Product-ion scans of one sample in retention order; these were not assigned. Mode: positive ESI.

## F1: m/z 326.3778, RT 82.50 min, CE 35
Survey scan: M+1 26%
m/z (Th)	abundance
183.977	15
186.215	100
187.212	5
215.161	10
268.283	7
285.235	4
294.052	6
308.327	14

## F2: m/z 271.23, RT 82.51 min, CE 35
m/z (Th)	abundance
157.141	5
169.179	3
178.958	5
183.059	8
197.021	5
217.212	13
235.190	82
253.197	100

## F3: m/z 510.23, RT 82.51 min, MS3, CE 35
m/z (Th)	abundance
155.106	12
156.840	5
163.988	5
165.046	5
171.044	8
183.171	5
187.049	5
189.412	12
194.328	7
199.231	5
201.350	13
204.849	6
245.078	5
295.216	64
313.455	100
356.387	88
357.285	8
387.305	29
413.317	16
414.463	5
467.308	92
491.561	8

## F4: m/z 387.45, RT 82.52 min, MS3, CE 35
m/z (Th)	abundance
117.087	44
121.020	32
129.084	32
131.038	51
134.835	27
147.115	34
159.140	52
169.214	27
171.101	66
173.023	28
174.937	34
185.134	100
187.126	82
199.095	35
201.194	67
223.201	46
227.180	58
253.178	42
255.361	41
295.039	34
299.398	56
313.357	49

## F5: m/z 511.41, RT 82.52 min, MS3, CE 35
m/z (Th)	abundance
154.967	11
159.027	18
184.147	11
197.996	19
203.233	9
205.372	15
214.421	24
237.184	9
254.468	11
271.722	10
296.233	61
313.613	50
314.406	100
320.279	8
357.496	65
371.014	10
372.188	19
374.291	8
411.320	9
441.151	12
468.447	91
496.383	9

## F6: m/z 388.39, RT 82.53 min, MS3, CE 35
m/z (Th)	abundance
114.663	81
120.080	100
121.030	21
135.083	88
137.897	38
145.269	30
147.098	82
156.746	15
159.234	24
170.099	36
211.161	95
216.354	56
224.253	19
235.474	35
240.327	51
287.626	53

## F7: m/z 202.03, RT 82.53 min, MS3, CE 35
m/z (Th)	abundance
115.998	13
128.117	9
142.953	4
144.029	57
160.096	9
170.919	17
172.035	100
173.450	16
174.139	74

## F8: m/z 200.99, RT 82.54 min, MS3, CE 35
m/z (Th)	abundance
114.943	8
117.054	3
143.043	48
144.924	2
159.066	12
171.049	100
173.020	51

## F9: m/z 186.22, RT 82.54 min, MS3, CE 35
m/z (Th)	abundance
85.047	100

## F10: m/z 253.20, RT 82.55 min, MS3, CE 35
m/z (Th)	abundance
109.006	3
126.911	3
128.873	7
135.031	12
139.214	4
143.219	7
147.030	2
151.219	3
153.006	5
157.131	3
169.158	3
171.068	2
175.184	8
183.153	4
193.217	8
207.177	4
216.925	10
217.534	5
225.077	26
235.214	100

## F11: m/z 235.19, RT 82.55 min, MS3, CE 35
m/z (Th)	abundance
112.992	3
121.110	2
136.863	7
147.243	2
149.054	8
150.993	3
161.053	12
175.236	5
186.997	2
207.305	3
217.241	100

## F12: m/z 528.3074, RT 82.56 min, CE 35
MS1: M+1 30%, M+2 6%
m/z (Th)	abundance
313.281	5
314.321	3
387.349	61
388.440	30
467.335	9
468.261	3
485.248	2
510.222	100
511.258	65

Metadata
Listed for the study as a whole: food metagenome, blank sample
MS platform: LTQ-FT (Thermo Fisher Scientific)
Run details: food: Pork sausage Vienna; organism: food metagenome
Dataset: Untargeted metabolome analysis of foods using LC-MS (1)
